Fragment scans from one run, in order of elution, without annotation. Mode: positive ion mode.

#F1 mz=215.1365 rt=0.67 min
84.0831/4
116.0700/100
117.0718/14
137.0478/5
149.0569/5
151.0845/8
154.9366/5
159.0669/5
174.0816/17
176.9390/6
179.1360/5
182.0334/4
184.0913/7
186.1137/4
187.1491/4
188.0726/5
197.0932/4
215.1358/57

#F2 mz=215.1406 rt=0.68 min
85.0297/5
88.0723/8
102.0486/7
113.1042/5
116.0712/100
124.0732/13
127.0904/9
130.0475/6
149.9389/7
167.9538/6
168.1120/10
169.0486/4
174.9581/6
187.1423/7
190.0382/6
197.1557/5
207.0466/6
215.1366/60

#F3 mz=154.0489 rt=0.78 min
84.9595/8
107.0830/8
109.0466/6
109.1014/8
112.0736/5
126.0566/7
131.9672/6
136.0340/7
154.0509/100

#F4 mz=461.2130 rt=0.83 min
87.0431/8
101.0741/6
155.0757/7
169.1346/6
242.0414/9
242.0981/100
243.1000/31
278.0600/6
287.9483/9
341.0965/7
361.1077/6
363.0519/7
411.1989/6
444.2135/12
445.1229/6
458.1893/8
459.1569/6
461.2079/8

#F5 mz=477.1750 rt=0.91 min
85.0217/11
127.0417/14
127.9990/14
202.1136/12
222.0455/10
228.0525/9
242.0991/25
256.0722/12
258.0847/17
276.0751/40
347.1145/10
371.2104/11
397.1514/12
397.7427/12
401.0000/13
460.1986/10
475.2805/10
477.1714/100

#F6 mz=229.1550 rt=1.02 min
115.0414/10
116.0662/11
133.0338/12
156.0641/9
156.9751/8
159.0524/9
163.0425/13
167.1097/10
169.0620/9
175.1193/8
182.0781/9
186.9634/16
199.0494/16
215.0238/8
216.0376/9
218.0100/10
220.0298/11
229.1558/100

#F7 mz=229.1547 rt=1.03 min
116.0661/7
117.0618/16
127.0343/11
136.9490/11
138.1253/9
163.9684/9
168.0625/9
181.9501/7
182.1001/10
183.1474/18
196.0661/9
202.0750/8
203.0394/8
208.0025/10
211.1041/9
214.0216/18
215.0935/8
229.1572/100

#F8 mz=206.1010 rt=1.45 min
117.0565/2
118.0649/3
130.0628/3
132.0809/8
144.0786/11
146.0594/28
159.0887/10
170.0631/5
188.0708/100
189.0729/12

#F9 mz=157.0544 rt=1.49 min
74.9305/7
79.0235/6
99.0078/7
106.0089/9
111.0858/8
115.0332/26
116.0276/6
121.0984/6
124.9900/5
128.0163/4
134.0543/10
140.0312/33
143.0498/5
157.0548/100

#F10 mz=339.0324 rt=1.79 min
138.0110/7
140.0095/8
145.0639/15
155.0399/100
156.0414/6
167.9901/9
188.9167/7
191.0885/8
237.0867/9
239.1417/7
251.0880/8
254.9894/7
259.1119/7
260.0646/38
320.2864/8
322.0157/13
337.0856/11
339.0340/26

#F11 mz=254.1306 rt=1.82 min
87.0425/9
89.0605/28
103.0399/38
119.0684/8
121.0859/17
125.0786/5
131.0681/13
133.0849/51
147.0639/16
151.0968/7
158.1161/5
163.0964/5
177.1122/8
207.0893/9
207.1234/37
227.1781/7
235.1150/8
239.1475/100

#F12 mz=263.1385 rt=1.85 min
112.1194/4
117.0579/5
134.9191/5
159.1013/7
172.0852/4
185.0582/4
188.0748/5
199.1116/5
221.1211/5
244.1039/10
245.0976/8
246.0783/5
252.0870/5
261.0634/4
261.1008/12
261.1319/100
261.1803/4
263.1387/38

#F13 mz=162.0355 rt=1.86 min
84.9585/12
120.0274/11
121.9709/5
129.0375/7
133.0341/8
135.0453/12
139.9640/7
141.0233/9
142.9603/11
148.0352/6
148.9803/6
152.9771/8
153.0259/11
153.8023/13
154.0683/11
156.0804/5
159.0438/6
162.0360/100

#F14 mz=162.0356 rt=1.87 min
84.9543/5
114.9629/11
120.9826/8
133.0346/33
153.0286/37
156.0230/8
157.0084/11
162.0352/100

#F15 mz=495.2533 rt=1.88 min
116.0679/46
123.9835/9
132.0993/11
185.0791/12
229.1542/100
230.1550/13
231.1804/9
234.1282/15
245.1245/11
249.0921/10
266.1419/13
296.0556/9
317.0815/11
335.7215/14
351.1323/10
420.5146/11
463.1789/13
493.2361/11

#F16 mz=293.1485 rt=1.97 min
83.0477/5
84.0362/5
86.0931/7
96.0459/9
114.0598/7
115.0374/6
122.0486/7
163.0855/5
164.0739/7
172.0703/6
181.1158/5
210.1126/8
226.1210/7
248.0483/5
262.1320/6
273.1713/6
288.9860/5
293.1461/100

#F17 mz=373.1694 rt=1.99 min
125.0717/6
136.0747/5
150.1225/5
175.1097/5
194.0886/6
203.0426/5
204.9724/5
209.0406/5
257.1153/5
270.1788/5
283.0812/5
283.1383/16
284.1338/6
334.0087/5
365.0825/7
371.0956/7
371.1790/8
373.1719/100

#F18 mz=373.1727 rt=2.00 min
86.0964/6
121.0823/7
130.0478/5
156.0671/6
181.0948/5
197.0174/7
215.9232/5
222.0543/5
239.1536/5
252.1222/4
259.0942/4
282.1631/5
283.1362/15
326.0536/6
328.1005/6
356.1651/4
371.2077/11
373.1707/100

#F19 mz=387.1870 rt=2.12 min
84.0465/7
86.0978/7
102.0930/7
141.1079/7
161.0452/7
176.0815/11
205.1125/8
222.1308/8
231.0444/9
244.0777/12
271.1147/7
279.1538/14
297.1551/27
367.0587/8
369.1766/7
385.1395/10
385.2750/9
387.1903/100

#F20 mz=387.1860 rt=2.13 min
84.0423/4
157.0915/4
178.0922/5
179.0933/6
191.0915/4
205.0970/5
210.1171/7
237.1427/5
246.2038/4
277.1103/4
288.1986/4
297.1553/20
298.1589/4
309.1842/5
333.1281/4
369.4564/4
385.1606/6
387.1862/100

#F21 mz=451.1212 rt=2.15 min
120.0854/6
152.0787/7
159.0629/6
167.0989/6
185.0913/6
191.1774/6
244.1056/6
249.1251/7
251.0508/6
294.0329/7
304.9969/7
331.1687/9
332.1086/7
338.0604/7
363.1997/8
378.0795/6
393.1138/7
451.1222/100

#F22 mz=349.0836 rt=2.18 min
159.0330/10
163.0257/3
163.1660/3
177.0430/13
182.0715/3
207.0563/4
207.1134/3
208.0267/3
216.1011/3
219.0499/6
221.0723/20
222.0657/3
247.0512/3
265.0549/4
265.0962/3
291.0738/10
309.0940/4
349.0832/100

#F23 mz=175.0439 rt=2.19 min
89.0061/1
91.0203/1
113.0329/1
114.9708/2
115.0060/2
117.0426/1
120.0262/3
126.0427/8
133.0323/8
136.0198/2
142.0402/4
146.0401/29
147.0436/1
151.0271/3
155.0455/30
163.0285/1
164.0534/1
175.0434/100

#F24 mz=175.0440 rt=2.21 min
104.0351/1
107.0172/2
111.0199/2
113.0368/1
114.9684/2
115.0053/1
117.0366/2
124.0291/1
126.0421/2
132.0474/1
133.0332/8
135.0480/1
141.9959/1
142.0392/5
146.0411/17
151.0285/1
155.0470/27
175.0439/100

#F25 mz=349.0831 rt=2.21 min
151.0263/3
159.0314/3
177.0439/5
195.0564/4
203.0553/2
218.1314/2
221.0687/14
233.0692/2
237.0627/2
239.0769/3
247.0850/2
251.0793/3
265.0960/5
291.0749/9
305.0877/3
309.0901/2
347.1434/2
349.0842/100

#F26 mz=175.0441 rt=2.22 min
88.9917/1
89.0595/1
111.0204/1
113.0308/1
122.0474/2
126.0436/4
132.9800/1
133.0321/13
142.0382/1
145.0475/1
146.0424/16
146.1878/1
151.0285/2
155.0468/30
156.0461/1
169.0035/2
173.0712/1
175.0444/100

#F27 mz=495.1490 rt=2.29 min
108.9960/4
150.0596/4
180.1006/22
181.1113/4
193.1567/4
195.0602/6
198.1093/6
239.0891/4
287.1469/6
312.0489/5
334.0894/5
337.2061/5
342.1891/4
452.1664/6
465.1759/5
472.2083/4
476.1764/4
495.1494/100

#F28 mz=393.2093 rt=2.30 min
83.0494/7
93.0697/8
152.0384/9
187.0908/13
200.1351/8
204.0133/10
219.0409/10
249.1325/8
268.1108/9
277.0975/8
291.0953/9
291.1460/8
328.0970/10
329.1844/11
330.1825/9
354.0681/10
358.0970/9
393.2061/100

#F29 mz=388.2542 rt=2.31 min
120.0427/48
123.0533/45
125.0687/44
133.0831/95
162.0638/43
211.1178/47
223.1094/67
258.1367/57
297.1544/64
298.2212/52
326.1351/65
354.0345/47
359.1159/68
369.1734/45
371.1483/52
371.2303/100
386.1158/64
386.1723/76

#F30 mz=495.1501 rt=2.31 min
181.1005/5
274.1794/3
279.0952/5
280.1234/3
287.1362/4
318.1956/4
329.8364/3
331.0566/4
337.1021/4
360.1286/4
370.1440/5
383.1836/4
446.1361/4
455.4741/4
486.1818/4
492.1833/5
493.2118/8
495.1504/100

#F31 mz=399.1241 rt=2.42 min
96.0443/4
130.0516/3
150.0865/3
233.0701/4
241.2196/4
270.1102/4
299.0929/4
336.1156/4
339.0944/4
341.1196/30
342.1243/6
347.8212/4
363.1859/3
397.0984/8
397.1347/3
397.1770/6
397.2220/4
399.1247/100

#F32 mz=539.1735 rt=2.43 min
132.0683/4
146.0645/4
176.0760/4
296.1261/4
310.9375/3
327.1354/3
377.1447/18
381.1802/4
392.1907/4
411.1115/4
419.2251/15
437.2514/9
440.2404/6
441.1997/4
461.1653/3
536.2311/4
536.3016/4
539.1727/100

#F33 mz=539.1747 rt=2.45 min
142.0881/7
165.1251/6
190.0839/6
200.0672/6
204.0962/6
235.1582/7
262.1352/6
276.0783/8
339.1108/6
347.1770/6
377.1415/15
383.0884/8
405.1658/6
439.2238/7
509.1548/9
521.2169/9
536.1933/8
539.1751/100

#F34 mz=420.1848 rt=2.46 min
81.0678/7
142.9423/6
149.0255/8
191.0304/6
192.1164/7
202.0835/6
205.0828/7
229.2869/6
237.0793/6
271.1475/6
274.1478/6
277.1631/10
343.1453/6
362.1797/7
383.1360/6
391.1005/8
418.2083/7
420.1859/100

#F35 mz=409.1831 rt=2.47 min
153.0138/5
161.0794/3
193.0242/3
196.0894/3
213.1577/4
237.1325/3
259.0407/3
277.1259/3
280.0831/3
299.1125/3
319.1265/3
344.0638/4
359.2414/3
371.1461/3
388.0290/3
407.1874/43
407.2345/4
409.1847/100

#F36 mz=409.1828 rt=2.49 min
349.1838/11
407.1880/100
409.1844/19

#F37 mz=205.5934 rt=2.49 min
101.9934/11
110.0680/21
126.0437/17
139.0538/46
145.0164/25
158.1537/31
161.0634/100
162.0654/11
163.0276/30
180.9854/13
181.0351/14
183.0792/92
189.0442/25
189.9996/17
196.0820/12
200.9420/11
202.0415/18
203.0214/13

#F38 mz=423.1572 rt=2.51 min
163.0280/3
177.0414/1
207.0543/2
221.0682/2
233.0703/2
251.0813/7
271.0350/1
277.0952/2
278.0953/1
291.1079/2
321.1212/6
335.1459/2
363.1612/7
365.1465/2
379.1630/2
406.1598/1
421.1687/37
423.1566/100

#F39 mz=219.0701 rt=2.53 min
117.0360/2
126.0443/6
139.0522/15
141.0477/2
146.0412/17
148.0554/4
151.0256/2
155.0461/8
159.0511/4
161.0648/11
168.0545/20
177.0423/3
181.0613/8
189.0404/1
190.0674/42
196.0671/2
207.0530/2
219.0705/100

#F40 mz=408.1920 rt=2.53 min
349.1836/50
350.1870/10
408.1923/100

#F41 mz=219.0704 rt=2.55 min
115.0073/2
120.0253/2
126.0442/4
133.0343/1
139.0523/10
145.0154/1
146.0415/12
148.0569/8
152.0598/2
155.0465/9
159.0489/5
161.0639/10
168.0543/22
181.0605/5
190.0670/25
191.0713/1
195.0556/1
219.0703/100

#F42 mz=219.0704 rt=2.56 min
115.0074/3
126.0444/4
133.0335/2
139.0524/7
146.0429/6
147.0432/2
148.0568/3
155.0467/11
159.0479/5
161.0426/3
161.0658/14
163.0264/2
168.0532/32
181.0627/6
190.0686/19
191.0641/2
196.0645/2
219.0702/100

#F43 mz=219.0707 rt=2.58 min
126.0493/5
139.0501/7
148.0544/4
152.0623/5
155.0477/18
159.0437/13
161.0646/22
163.0284/7
166.0882/3
168.0522/30
181.0597/9
190.0679/51
194.9451/4
195.0540/5
196.0674/4
212.9134/4
215.2434/4
219.0685/100

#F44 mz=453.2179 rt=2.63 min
393.2090/13
394.2130/2
451.2147/100
453.2181/5

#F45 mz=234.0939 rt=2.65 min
113.0378/5
139.0529/7
145.0184/3
146.0435/3
148.0563/7
152.0545/4
153.0575/3
161.0649/29
163.0259/4
168.0540/10
174.0700/7
181.0381/3
182.0423/3
183.0774/22
205.0931/17
207.0547/6
212.0802/7
234.0927/100

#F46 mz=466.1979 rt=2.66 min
349.1843/20
350.1873/3
407.1890/91
408.1923/14
409.1946/4
466.1980/100

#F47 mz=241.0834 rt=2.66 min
126.0440/4
139.0530/7
146.0406/11
148.0558/3
152.0595/2
155.0450/5
159.0507/7
161.0656/14
168.0540/16
181.0604/8
183.0787/6
190.0682/18
195.0508/2
203.0744/12
207.0526/2
212.0803/18
218.0772/4
241.0838/100

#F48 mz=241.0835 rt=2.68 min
139.0531/7
146.0419/14
148.0572/4
155.0430/4
159.0463/4
161.0640/8
163.0285/4
168.0537/22
177.0568/4
181.0617/12
183.0787/3
190.0683/15
195.0569/3
203.0754/11
212.0813/15
218.0820/4
221.0732/2
241.0827/100

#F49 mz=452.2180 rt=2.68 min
349.1820/3
393.2085/43
394.2150/8
450.1707/2
452.2182/100

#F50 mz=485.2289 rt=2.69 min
423.2276/4
429.1707/13
430.1769/2
467.2135/3
481.2616/3
482.1683/6
482.2656/100
483.1650/4
483.2661/32
485.2319/3

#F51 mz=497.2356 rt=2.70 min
89.0602/3
161.0973/2
162.0790/2
166.0919/2
177.0533/1
186.1119/2
193.0809/2
227.1053/2
249.1224/3
299.0622/2
313.1515/2
393.1640/2
407.1773/2
477.1205/2
495.1847/2
495.2404/18
495.6682/2
497.2365/100

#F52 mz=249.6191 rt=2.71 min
145.0148/25
161.0650/16
163.0263/17
174.0715/4
181.0387/7
183.0779/11
189.0403/17
196.0807/5
204.0964/5
205.0916/23
207.0531/23
207.0892/4
208.0573/11
218.0978/4
225.0681/11
227.1050/100
228.1070/10
233.0705/26

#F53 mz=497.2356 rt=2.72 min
437.2367/14
438.2380/3
495.2423/100
497.2378/20

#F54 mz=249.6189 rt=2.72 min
145.0161/15
160.0587/9
161.0660/39
163.0259/21
175.0255/7
182.0692/9
183.0772/56
189.0281/6
189.0438/9
196.0837/20
198.0973/6
205.0922/49
207.0545/40
215.0595/7
218.0984/7
225.0641/10
227.1037/100
233.0704/14

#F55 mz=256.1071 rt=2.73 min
139.0519/5
145.0180/4
146.0411/5
159.0489/5
161.0658/24
163.0285/6
168.0529/7
174.0734/10
181.0653/9
182.0577/3
183.0780/16
196.0860/6
205.0907/22
207.0533/6
212.0797/3
227.1072/10
251.0797/5
256.1075/100

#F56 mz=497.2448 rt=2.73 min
437.2362/12
438.2399/3
495.2418/100
497.2444/5

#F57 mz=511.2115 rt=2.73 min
174.0548/1
183.0886/1
189.0460/3
207.0548/6
213.0798/1
233.0656/5
234.0738/1
251.0819/6
277.0971/3
379.1351/1
393.1994/2
409.1725/3
449.7461/1
451.2092/5
453.1961/2
465.1792/1
509.2214/19
511.2100/100

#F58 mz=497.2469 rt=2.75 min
437.2360/12
438.2410/2
495.2413/100
497.2473/4

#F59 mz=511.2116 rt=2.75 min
393.2098/4
451.2160/16
452.2182/4
509.2202/100
511.2186/7

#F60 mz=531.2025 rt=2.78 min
103.0391/2
163.0179/1
165.0505/1
193.0655/1
207.0453/3
207.1267/1
309.1292/1
406.2014/1
473.1079/1
473.1962/39
474.2011/6
511.1981/4
512.2075/2
513.2158/1
525.1879/1
528.1967/1
529.1761/2
531.2026/100

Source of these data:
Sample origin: Homo sapiens
MS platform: maXis impact HD
Extract: 90% ethanol-water
Method: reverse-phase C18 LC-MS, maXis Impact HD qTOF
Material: stool (fecal swab)
Data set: American Gut Phase 1 - Metabolomics
Keywords: human, stool, fecal, metabolome
Accession: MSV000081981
